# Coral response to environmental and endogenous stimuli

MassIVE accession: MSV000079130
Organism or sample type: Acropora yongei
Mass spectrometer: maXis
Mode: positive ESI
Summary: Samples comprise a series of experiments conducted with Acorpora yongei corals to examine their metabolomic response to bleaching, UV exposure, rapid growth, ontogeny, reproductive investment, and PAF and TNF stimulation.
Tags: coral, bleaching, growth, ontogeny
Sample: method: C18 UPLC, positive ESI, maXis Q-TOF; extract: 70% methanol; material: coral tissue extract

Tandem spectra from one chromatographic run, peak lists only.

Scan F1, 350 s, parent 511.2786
104.107 (999), 119.086 (306), 132.102 (363), 133.104 (316), 145.102 (287), 149.130 (354), 175.153 (277), 176.118 (325), 194.157 (282), 202.008 (292), 211.106 (296), 220.936 (292), 288.919 (296), 351.253 (301)

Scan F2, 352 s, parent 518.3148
104.109 (402), 105.111 (109), 111.044 (109), 123.116 (119), 124.998 (115), 184.073 (999), 185.079 (192), 340.249 (113), 354.952 (137), 361.223 (151), 372.256 (117), 445.170 (139), 457.230 (325), 500.299 (149)

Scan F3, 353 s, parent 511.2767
105.119 (999), 132.103 (659), 133.097 (659), 185.066 (715), 213.013 (692), 215.176 (659), 217.189 (681), 220.930 (897), 259.201 (636), 295.091 (795), 322.142 (636), 363.181 (772), 425.190 (670), 449.236 (647)

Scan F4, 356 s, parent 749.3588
185.079 (621), 213.091 (702), 306.959 (716), 311.140 (675), 350.870 (594), 411.034 (648), 418.890 (999), 434.910 (608), 476.911 (851), 499.263 (648), 508.784 (567), 598.826 (580), 746.305 (797), 747.371 (662)

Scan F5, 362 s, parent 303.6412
104.109 (525), 117.069 (544), 125.000 (544), 151.003 (338), 167.044 (291), 180.954 (323), 184.074 (999), 185.077 (295), 204.986 (397), 212.237 (560), 219.071 (389), 237.904 (272), 240.100 (645), 265.152 (272)

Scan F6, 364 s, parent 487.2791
101.946 (841), 124.049 (964), 137.054 (981), 147.040 (824), 184.073 (824), 256.178 (824), 282.904 (876), 315.126 (929), 327.940 (964), 367.197 (876), 419.191 (841), 423.141 (964), 461.295 (999), 485.305 (911)

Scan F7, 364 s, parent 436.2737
110.094 (182), 153.162 (157), 164.924 (157), 173.054 (162), 258.089 (185), 264.268 (999), 264.319 (199), 265.272 (319), 266.269 (160), 282.278 (708), 283.282 (411), 340.043 (179), 362.242 (258), 363.241 (283)

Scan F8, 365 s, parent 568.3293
104.108 (207), 105.109 (101), 134.113 (80), 184.073 (999), 185.078 (72), 199.156 (65), 289.119 (66), 329.145 (66), 383.262 (65), 445.259 (64), 508.243 (68), 508.276 (66), 550.326 (61), 565.381 (144)

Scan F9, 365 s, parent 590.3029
95.052 (63), 104.110 (120), 109.102 (85), 132.929 (64), 146.981 (73), 168.064 (69), 184.073 (999), 190.064 (64), 487.220 (82), 518.798 (64), 528.296 (68), 531.256 (298), 532.251 (87), 570.353 (107)

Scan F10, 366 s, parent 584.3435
105.111 (134), 109.100 (111), 184.071 (250), 197.136 (111), 243.949 (132), 265.232 (102), 329.217 (111), 425.258 (141), 444.167 (135), 470.177 (96), 481.254 (142), 525.281 (999), 526.289 (565), 527.289 (169)

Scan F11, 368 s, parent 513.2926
131.047 (423), 135.081 (576), 151.008 (495), 173.133 (468), 177.120 (477), 184.069 (747), 187.140 (504), 203.050 (999), 209.084 (585), 259.084 (468), 339.101 (450), 364.802 (450), 412.366 (522), 458.819 (621)

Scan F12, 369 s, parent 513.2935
104.111 (712), 153.084 (699), 155.037 (761), 184.070 (999), 234.152 (649), 249.180 (761), 261.222 (749), 314.285 (674), 324.891 (662), 333.150 (637), 417.319 (699), 418.878 (637), 445.158 (787), 462.202 (749)

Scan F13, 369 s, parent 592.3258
104.109 (191), 123.080 (120), 146.981 (999), 164.999 (129), 207.998 (232), 275.041 (129), 385.831 (126), 387.283 (634), 388.295 (154), 405.295 (129), 406.303 (178), 409.267 (281), 533.260 (697), 534.266 (317)

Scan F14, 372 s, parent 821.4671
98.984 (64), 174.098 (46), 195.096 (51), 233.082 (66), 289.152 (999), 290.156 (129), 291.156 (52), 307.164 (159), 308.166 (48), 497.286 (49), 555.326 (106), 556.350 (52), 661.422 (52), 684.764 (62)

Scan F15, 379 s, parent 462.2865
120.966 (185), 129.069 (164), 142.938 (195), 145.999 (229), 181.083 (233), 184.068 (185), 232.894 (188), 280.905 (205), 311.055 (164), 333.169 (181), 389.260 (168), 401.242 (280), 419.251 (999), 421.252 (209)

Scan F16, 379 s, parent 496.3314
104.107 (509), 125.003 (171), 151.108 (142), 157.054 (158), 184.072 (999), 192.939 (144), 236.144 (297), 239.051 (139), 281.152 (150), 301.046 (152), 304.902 (147), 363.180 (267), 403.044 (150), 490.233 (152)

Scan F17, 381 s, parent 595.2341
204.946 (445), 224.970 (451), 246.963 (652), 264.966 (999), 282.982 (688), 284.972 (402), 331.211 (682), 357.013 (603), 369.223 (487), 387.239 (622), 429.255 (378), 534.992 (445), 535.225 (731), 584.156 (414)

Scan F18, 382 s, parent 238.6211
118.918 (417), 120.934 (151), 136.931 (999), 154.940 (446), 162.945 (128), 172.951 (295), 175.953 (133), 176.957 (131), 177.958 (110), 181.164 (118), 193.962 (161), 194.968 (197), 228.980 (113), 230.991 (210)

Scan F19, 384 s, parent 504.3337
104.107 (232), 146.979 (49), 218.977 (47), 257.939 (38), 307.081 (36), 307.161 (37), 443.244 (38), 444.251 (36), 445.269 (999), 446.053 (38), 446.273 (377), 447.278 (90), 449.051 (37), 463.260 (47)

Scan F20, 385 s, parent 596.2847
120.966 (66), 146.981 (214), 189.992 (62), 203.178 (56), 207.998 (999), 209.003 (87), 389.306 (324), 390.307 (155), 411.286 (199), 509.259 (83), 510.275 (59), 535.276 (98), 536.276 (64), 594.349 (67)

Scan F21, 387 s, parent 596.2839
121.033 (210), 146.985 (237), 208.000 (999), 231.099 (194), 247.963 (207), 300.983 (172), 341.061 (175), 357.015 (169), 389.302 (300), 493.229 (172), 509.267 (169), 535.270 (360), 535.313 (369), 536.293 (339)

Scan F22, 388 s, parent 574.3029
104.107 (120), 105.071 (139), 125.002 (133), 138.100 (150), 143.015 (141), 155.080 (131), 184.073 (999), 185.128 (120), 195.005 (169), 218.930 (129), 369.195 (137), 389.305 (739), 390.308 (206), 445.268 (182)

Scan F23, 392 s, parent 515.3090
104.111 (692), 124.109 (717), 137.131 (795), 165.121 (717), 184.072 (999), 194.935 (756), 203.047 (897), 258.902 (692), 269.137 (705), 271.919 (692), 276.910 (717), 278.027 (743), 314.907 (820), 326.878 (769)

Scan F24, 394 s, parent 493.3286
95.087 (260), 123.115 (192), 125.129 (198), 132.105 (176), 133.081 (173), 220.937 (195), 221.117 (213), 239.237 (436), 242.060 (176), 257.244 (285), 288.920 (179), 313.271 (999), 404.316 (176), 425.228 (182)

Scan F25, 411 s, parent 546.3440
104.107 (646), 176.991 (199), 183.079 (138), 184.072 (211), 207.995 (172), 208.995 (215), 270.316 (138), 341.303 (469), 363.287 (154), 443.257 (236), 461.261 (718), 487.282 (999), 488.288 (258), 546.351 (238)

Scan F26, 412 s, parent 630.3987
146.979 (209), 184.071 (114), 192.072 (102), 200.943 (102), 214.118 (114), 276.139 (111), 336.161 (114), 348.184 (112), 360.248 (109), 363.215 (366), 364.220 (121), 447.341 (228), 571.338 (999), 572.340 (366)

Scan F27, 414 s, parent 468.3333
155.024 (111), 194.935 (134), 218.974 (125), 250.263 (127), 289.153 (111), 294.316 (999), 295.316 (343), 304.013 (127), 312.327 (202), 313.328 (238), 393.296 (198), 448.327 (196), 466.272 (127), 466.324 (262)

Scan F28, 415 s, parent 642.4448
104.103 (659), 179.113 (550), 184.073 (999), 210.942 (570), 215.136 (559), 220.109 (659), 320.156 (539), 329.203 (519), 331.076 (870), 373.249 (650), 431.253 (570), 457.313 (519), 596.264 (570), 612.398 (559)

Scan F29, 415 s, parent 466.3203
155.013 (51), 294.315 (999), 295.317 (205), 312.326 (195), 313.331 (58), 392.291 (57), 393.296 (33), 448.311 (23), 463.308 (25)

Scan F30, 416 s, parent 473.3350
119.087 (912), 147.120 (999), 165.088 (811), 176.991 (753), 180.958 (695), 181.051 (984), 184.076 (738), 187.157 (738), 235.135 (680), 289.099 (680), 389.209 (767), 416.280 (825), 421.257 (854), 429.309 (854)

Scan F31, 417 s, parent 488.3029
97.027 (38), 120.966 (122), 145.997 (107), 176.992 (818), 195.004 (68), 294.311 (38), 365.299 (116), 366.302 (32), 427.257 (136), 445.185 (34), 445.269 (999), 446.270 (275), 447.264 (56), 485.253 (31)

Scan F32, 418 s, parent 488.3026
120.968 (79), 145.997 (98), 176.992 (542), 195.003 (106), 219.089 (42), 365.300 (120), 366.308 (48), 423.244 (42), 427.257 (72), 445.268 (999), 446.273 (411), 447.260 (72), 461.236 (40), 488.305 (44)

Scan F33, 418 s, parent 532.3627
104.108 (410), 105.113 (69), 176.993 (61), 206.002 (61), 217.982 (72), 218.985 (85), 267.067 (60), 454.253 (60), 456.291 (69), 473.300 (999), 474.302 (429), 475.313 (104), 491.278 (65), 530.376 (66)

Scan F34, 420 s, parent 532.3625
104.107 (498), 105.109 (153), 121.086 (167), 184.073 (242), 204.036 (161), 205.999 (225), 208.000 (181), 216.979 (203), 258.909 (159), 314.176 (159), 373.163 (156), 473.300 (999), 474.299 (715), 506.300 (175)

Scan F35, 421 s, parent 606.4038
129.100 (62), 184.030 (57), 184.072 (999), 185.076 (169), 200.959 (69), 214.966 (62), 252.923 (77), 272.911 (59), 327.189 (65), 333.216 (69), 337.198 (57), 360.867 (62), 508.865 (79), 514.329 (62)

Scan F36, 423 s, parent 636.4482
104.103 (48), 124.998 (40), 126.003 (50), 184.074 (999), 185.078 (85), 226.948 (136), 237.162 (65), 253.101 (65), 430.893 (43), 464.910 (44), 482.362 (56), 497.836 (42), 501.832 (41), 510.289 (42)

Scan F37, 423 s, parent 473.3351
141.164 (705), 183.119 (670), 184.063 (682), 200.952 (541), 213.048 (517), 224.915 (564), 253.912 (658), 266.108 (587), 267.129 (611), 387.223 (529), 394.231 (517), 405.236 (541), 423.243 (599), 455.215 (999)

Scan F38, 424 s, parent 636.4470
98.986 (74), 118.072 (88), 125.004 (84), 183.035 (94), 184.073 (999), 185.076 (144), 226.948 (101), 332.232 (84), 348.689 (91), 355.228 (144), 366.877 (73), 371.224 (77), 393.236 (77), 634.466 (81)

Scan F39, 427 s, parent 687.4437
165.110 (353), 194.117 (169), 245.113 (111), 293.221 (139), 355.222 (999), 356.225 (574), 406.683 (113), 423.247 (119), 433.304 (117), 437.207 (119), 447.188 (130), 452.214 (115), 506.393 (113), 687.435 (106)

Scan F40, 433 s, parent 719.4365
164.076 (518), 184.073 (999), 213.124 (268), 236.154 (190), 245.111 (660), 253.151 (196), 309.001 (244), 353.195 (190), 353.216 (190), 371.182 (677), 371.213 (511), 372.200 (224), 373.235 (200), 545.375 (196)

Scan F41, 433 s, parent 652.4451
125.001 (61), 137.057 (58), 184.072 (999), 185.074 (213), 226.110 (54), 238.077 (148), 247.139 (60), 306.254 (62), 371.222 (58), 394.883 (59), 467.204 (62), 494.856 (79), 529.834 (58), 650.455 (69)

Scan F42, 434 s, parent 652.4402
125.004 (59), 184.073 (999), 185.071 (81), 185.131 (60), 211.098 (80), 214.087 (66), 226.942 (58), 238.082 (118), 298.889 (63), 386.177 (67), 473.366 (68), 482.286 (61), 536.372 (139), 650.429 (60)

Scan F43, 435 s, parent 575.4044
175.040 (132), 184.074 (119), 220.931 (97), 242.925 (97), 262.908 (113), 283.094 (91), 297.247 (107), 304.909 (136), 336.939 (115), 348.262 (99), 350.185 (103), 393.868 (99), 417.337 (109), 575.413 (999)

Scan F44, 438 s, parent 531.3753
173.078 (133), 221.117 (102), 223.131 (153), 233.088 (126), 264.886 (116), 266.044 (107), 309.965 (124), 416.861 (114), 456.840 (129), 471.330 (109), 473.290 (252), 503.358 (102), 515.332 (99), 531.381 (999)

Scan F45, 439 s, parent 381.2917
93.073 (233), 95.083 (477), 123.078 (575), 133.103 (240), 137.132 (263), 145.104 (335), 158.968 (220), 179.143 (999), 201.042 (210), 202.164 (214), 222.198 (276), 293.209 (427), 303.266 (371), 331.259 (286)

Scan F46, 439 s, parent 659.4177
175.957 (219), 197.072 (146), 226.952 (193), 329.206 (299), 330.208 (216), 332.214 (173), 353.206 (999), 354.207 (319), 390.167 (163), 396.827 (199), 446.331 (159), 513.310 (169), 566.083 (149), 597.337 (149)

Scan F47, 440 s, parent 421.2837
145.099 (152), 205.097 (147), 220.930 (172), 251.097 (147), 307.102 (147), 331.199 (149), 333.194 (138), 385.276 (269), 386.262 (141), 403.280 (999), 403.947 (144), 404.199 (163), 404.283 (271), 405.284 (127)

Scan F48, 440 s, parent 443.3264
137.133 (65), 149.021 (67), 162.916 (64), 184.076 (69), 186.944 (62), 210.052 (67), 216.059 (73), 272.930 (57), 275.243 (55), 308.152 (99), 386.238 (71), 387.150 (65), 397.271 (64), 443.333 (999)

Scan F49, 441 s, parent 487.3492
127.030 (361), 171.078 (350), 173.138 (440), 233.161 (344), 303.804 (226), 354.210 (282), 385.265 (356), 403.274 (999), 404.289 (282), 419.301 (260), 423.243 (254), 448.233 (226), 485.349 (310), 485.406 (248)

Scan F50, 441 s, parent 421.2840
95.046 (129), 126.001 (120), 149.021 (107), 184.071 (120), 194.941 (120), 198.973 (109), 264.197 (109), 285.036 (122), 385.270 (260), 387.272 (114), 400.451 (107), 403.284 (999), 404.283 (493), 415.168 (122)

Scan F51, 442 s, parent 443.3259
158.968 (674), 166.066 (662), 171.005 (612), 175.117 (686), 184.079 (686), 184.128 (674), 275.105 (711), 323.859 (612), 365.148 (999), 371.193 (724), 393.240 (649), 396.720 (599), 416.304 (736), 441.320 (649)

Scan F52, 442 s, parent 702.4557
105.113 (153), 124.998 (86), 150.097 (102), 184.074 (999), 185.080 (226), 186.088 (105), 226.948 (162), 403.284 (86), 415.233 (129), 460.134 (93), 541.400 (96), 700.501 (88), 700.619 (96), 702.466 (250)

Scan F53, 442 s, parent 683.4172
97.027 (118), 185.075 (116), 216.923 (111), 226.943 (141), 327.908 (137), 329.196 (132), 353.208 (999), 354.207 (165), 392.861 (132), 403.270 (118), 485.354 (123), 547.167 (114), 627.349 (121), 627.426 (114)

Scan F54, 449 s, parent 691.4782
127.154 (97), 288.922 (111), 293.173 (111), 348.205 (93), 350.895 (98), 353.211 (98), 356.149 (114), 357.237 (999), 358.244 (291), 423.185 (91), 492.808 (129), 629.420 (93), 630.395 (104), 633.330 (109)

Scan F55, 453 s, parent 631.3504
121.102 (522), 149.096 (543), 163.111 (726), 171.116 (513), 199.115 (618), 201.127 (417), 207.114 (405), 211.147 (999), 237.161 (465), 238.163 (483), 263.139 (450), 269.148 (447), 278.177 (429), 317.152 (429)

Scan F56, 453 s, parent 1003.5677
158.963 (47), 164.080 (129), 165.089 (49), 181.083 (52), 193.083 (85), 194.077 (64), 214.134 (46), 215.143 (93), 232.145 (64), 245.114 (308), 355.226 (245), 373.234 (999), 374.236 (330), 653.342 (108)

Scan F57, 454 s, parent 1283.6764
226.948 (60), 265.966 (40), 423.871 (44), 652.324 (82), 653.249 (48), 653.344 (999), 653.514 (43), 654.346 (406), 655.350 (245), 656.353 (42), 838.586 (40), 917.251 (40), 934.771 (47), 1142.520 (45)

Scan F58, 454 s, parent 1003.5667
158.965 (114), 164.079 (230), 165.080 (85), 193.081 (140), 214.124 (84), 215.142 (133), 245.113 (111), 355.225 (256), 369.179 (88), 373.236 (999), 374.238 (226), 609.372 (84), 653.347 (299), 654.341 (127)

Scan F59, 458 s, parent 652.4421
181.099 (119), 184.073 (999), 198.098 (115), 235.143 (121), 239.081 (133), 294.941 (184), 314.190 (117), 355.221 (115), 389.260 (115), 576.315 (180), 591.374 (127), 635.333 (158), 636.360 (119), 652.447 (113)

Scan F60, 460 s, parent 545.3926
119.084 (931), 132.982 (999), 135.007 (931), 135.039 (779), 209.107 (762), 251.192 (863), 340.914 (779), 355.223 (745), 381.171 (880), 399.150 (762), 491.070 (779), 498.249 (863), 517.991 (796), 543.249 (813)

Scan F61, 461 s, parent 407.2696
109.098 (147), 117.075 (197), 132.966 (180), 154.941 (191), 169.049 (165), 180.960 (153), 219.982 (170), 242.916 (174), 281.169 (200), 295.154 (416), 296.155 (218), 364.240 (147), 405.341 (168), 407.274 (999)

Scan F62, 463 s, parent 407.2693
133.099 (345), 137.015 (496), 184.071 (669), 206.031 (424), 208.107 (359), 226.952 (338), 240.231 (359), 261.126 (309), 281.173 (913), 283.181 (316), 289.058 (424), 295.153 (999), 389.225 (431), 399.019 (331)

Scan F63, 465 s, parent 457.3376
111.086 (533), 130.054 (906), 166.939 (519), 168.935 (653), 178.022 (959), 187.042 (719), 214.045 (613), 224.939 (999), 313.196 (639), 314.225 (839), 331.209 (519), 352.302 (679), 362.873 (666), 455.267 (546)

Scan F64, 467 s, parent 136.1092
91.053 (115), 103.054 (122), 104.059 (161), 105.986 (134), 106.070 (93), 107.070 (119), 110.920 (72), 119.075 (142), 120.083 (579), 121.087 (999), 122.093 (235), 132.079 (200), 134.098 (41), 136.111 (208)

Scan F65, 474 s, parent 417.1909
146.992 (135), 150.127 (255), 180.949 (111), 183.105 (115), 195.071 (148), 215.025 (111), 225.005 (144), 349.208 (999), 350.203 (190), 351.225 (129), 361.238 (111), 400.200 (120), 403.212 (120), 415.322 (148)

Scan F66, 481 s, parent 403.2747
108.086 (141), 114.058 (127), 121.097 (245), 129.983 (134), 130.008 (165), 148.116 (137), 157.099 (158), 179.139 (233), 205.083 (134), 273.148 (368), 360.293 (170), 363.284 (563), 385.271 (999), 386.268 (335)

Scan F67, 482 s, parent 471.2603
112.958 (221), 135.025 (172), 217.154 (169), 263.120 (175), 273.180 (185), 283.120 (152), 344.085 (152), 385.268 (999), 386.270 (269), 386.298 (250), 393.235 (260), 403.287 (513), 404.285 (195), 407.274 (165)

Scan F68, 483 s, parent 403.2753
93.077 (85), 143.067 (99), 164.988 (99), 167.147 (94), 186.139 (89), 221.126 (92), 273.149 (133), 307.224 (126), 363.286 (269), 364.294 (139), 385.271 (999), 386.273 (262), 387.276 (129), 403.278 (224)

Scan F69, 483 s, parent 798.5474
125.002 (139), 184.072 (999), 185.073 (264), 200.954 (134), 287.980 (139), 403.276 (172), 419.256 (362), 440.915 (137), 460.945 (134), 462.874 (153), 470.095 (137), 508.887 (123), 781.544 (185), 798.550 (199)

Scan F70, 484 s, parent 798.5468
90.979 (149), 104.107 (136), 156.050 (131), 184.072 (999), 185.077 (291), 212.856 (147), 226.950 (152), 383.011 (136), 419.259 (214), 420.274 (147), 426.378 (149), 431.931 (149), 583.224 (134), 780.572 (216)

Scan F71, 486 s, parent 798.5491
104.105 (61), 140.961 (67), 184.074 (999), 185.072 (99), 226.959 (53), 299.198 (68), 350.900 (61), 419.255 (68), 514.871 (53), 780.552 (150), 781.563 (73), 781.640 (65), 782.569 (55), 798.557 (224)

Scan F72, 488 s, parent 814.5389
184.072 (999), 185.078 (136), 226.952 (321), 239.090 (170), 336.245 (157), 347.234 (144), 362.919 (149), 383.246 (151), 476.894 (146), 486.850 (157), 509.870 (126), 700.081 (139), 748.486 (128), 811.479 (139)

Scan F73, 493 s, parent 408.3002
94.026 (262), 108.042 (230), 123.067 (234), 136.080 (238), 150.086 (385), 164.104 (198), 178.120 (373), 179.120 (238), 184.079 (242), 192.127 (242), 206.151 (210), 221.173 (210), 250.178 (999), 280.088 (238)

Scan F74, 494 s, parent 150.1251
107.075 (22), 120.081 (167), 121.084 (25), 134.097 (437), 135.104 (999), 136.108 (122), 148.113 (31), 150.128 (154)

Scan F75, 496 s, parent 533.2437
259.938 (188), 262.924 (282), 465.306 (188), 472.248 (175), 506.270 (240), 514.168 (185), 514.967 (182), 515.240 (999), 516.251 (600), 517.268 (246), 524.258 (195), 530.372 (182), 531.375 (263), 533.251 (863)

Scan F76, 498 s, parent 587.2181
107.968 (127), 226.945 (112), 243.934 (152), 246.952 (284), 453.219 (145), 455.225 (137), 484.221 (246), 511.204 (124), 527.213 (218), 528.225 (119), 543.221 (134), 543.259 (172), 544.234 (122), 587.226 (999)

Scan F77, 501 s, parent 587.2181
230.927 (594), 279.143 (683), 288.937 (468), 303.226 (708), 330.902 (556), 335.220 (506), 361.151 (468), 482.211 (999), 484.237 (455), 511.225 (797), 512.183 (632), 527.210 (519), 543.251 (620), 545.255 (556)

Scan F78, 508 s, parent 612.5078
85.029 (246), 103.078 (372), 107.087 (296), 153.047 (278), 158.960 (296), 165.118 (309), 196.196 (260), 239.240 (264), 297.210 (999), 298.207 (430), 305.149 (349), 338.940 (260), 448.891 (314), 569.418 (251)

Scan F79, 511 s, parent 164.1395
95.071 (217), 120.082 (333), 133.086 (151), 134.096 (313), 135.104 (999), 136.110 (153), 137.113 (180), 146.096 (151), 147.193 (98), 148.085 (130), 148.112 (348), 149.124 (142), 164.142 (295)

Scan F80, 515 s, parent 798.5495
104.110 (35), 131.079 (26), 184.071 (999), 185.081 (40), 211.146 (28), 226.956 (30), 249.152 (25), 267.213 (30), 285.216 (41), 331.202 (25), 482.353 (28), 553.398 (25), 780.567 (30), 796.539 (27)

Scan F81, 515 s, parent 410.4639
125.002 (568), 164.936 (532), 165.092 (330), 184.076 (999), 242.286 (348), 242.918 (422), 257.108 (357), 270.339 (495), 270.911 (357), 361.169 (321), 362.293 (348), 407.245 (348), 408.157 (357), 408.282 (394)

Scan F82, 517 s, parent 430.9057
158.965 (999), 179.008 (154), 185.085 (170), 215.107 (179), 226.947 (676), 227.958 (176), 295.054 (151), 371.097 (151), 399.283 (286), 401.276 (192), 413.301 (744), 413.345 (170), 413.385 (185), 414.307 (597)

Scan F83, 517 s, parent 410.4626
109.104 (597), 146.980 (401), 150.124 (545), 155.010 (432), 162.944 (494), 184.079 (556), 195.099 (525), 219.097 (535), 231.805 (268), 242.279 (999), 270.323 (566), 282.853 (422), 307.133 (607), 408.403 (360)

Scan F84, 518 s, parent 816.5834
104.107 (127), 132.104 (109), 184.071 (199), 311.930 (105), 336.270 (94), 466.241 (94), 630.479 (109), 638.787 (101), 753.515 (90), 754.482 (150), 761.467 (384), 762.682 (114), 783.777 (92), 816.593 (999)

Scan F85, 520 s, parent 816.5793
184.072 (999), 200.948 (442), 204.041 (388), 226.955 (381), 262.928 (455), 353.910 (381), 404.915 (727), 406.920 (360), 514.874 (374), 610.875 (374), 759.460 (388), 761.462 (619), 813.333 (442), 814.559 (619)

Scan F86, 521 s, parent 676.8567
107.964 (303), 197.782 (150), 200.952 (999), 226.953 (278), 265.962 (153), 274.903 (165), 336.926 (518), 362.923 (150), 372.886 (194), 373.281 (165), 404.915 (181), 498.902 (156), 505.888 (153), 642.444 (190)

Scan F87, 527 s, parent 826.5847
184.073 (999), 185.073 (86), 200.952 (104), 226.954 (126), 282.940 (76), 325.986 (76), 763.505 (138), 764.494 (81), 765.490 (80), 808.597 (137), 822.582 (97), 823.551 (81), 824.556 (146), 826.597 (164)

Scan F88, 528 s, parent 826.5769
104.111 (84), 184.072 (999), 200.946 (97), 352.882 (82), 353.922 (66), 362.919 (67), 404.920 (70), 639.495 (91), 660.453 (91), 763.476 (87), 805.317 (69), 808.579 (140), 809.595 (73), 824.553 (65)

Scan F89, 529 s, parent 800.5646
104.107 (102), 184.073 (999), 185.073 (209), 186.077 (87), 188.203 (95), 226.951 (130), 336.931 (88), 392.290 (90), 472.925 (93), 737.896 (93), 779.536 (95), 782.565 (125), 783.564 (105), 796.607 (97)

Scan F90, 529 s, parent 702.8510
158.970 (132), 226.951 (999), 227.948 (132), 255.125 (172), 336.917 (132), 359.885 (127), 362.922 (193), 423.174 (122), 430.915 (238), 498.907 (157), 575.358 (134), 587.533 (162), 637.409 (122), 658.539 (129)

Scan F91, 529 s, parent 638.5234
103.078 (105), 151.153 (381), 158.966 (124), 184.082 (105), 193.159 (109), 215.114 (115), 226.953 (253), 226.985 (113), 264.935 (111), 267.279 (111), 295.188 (166), 434.877 (113), 605.478 (116), 638.531 (999)
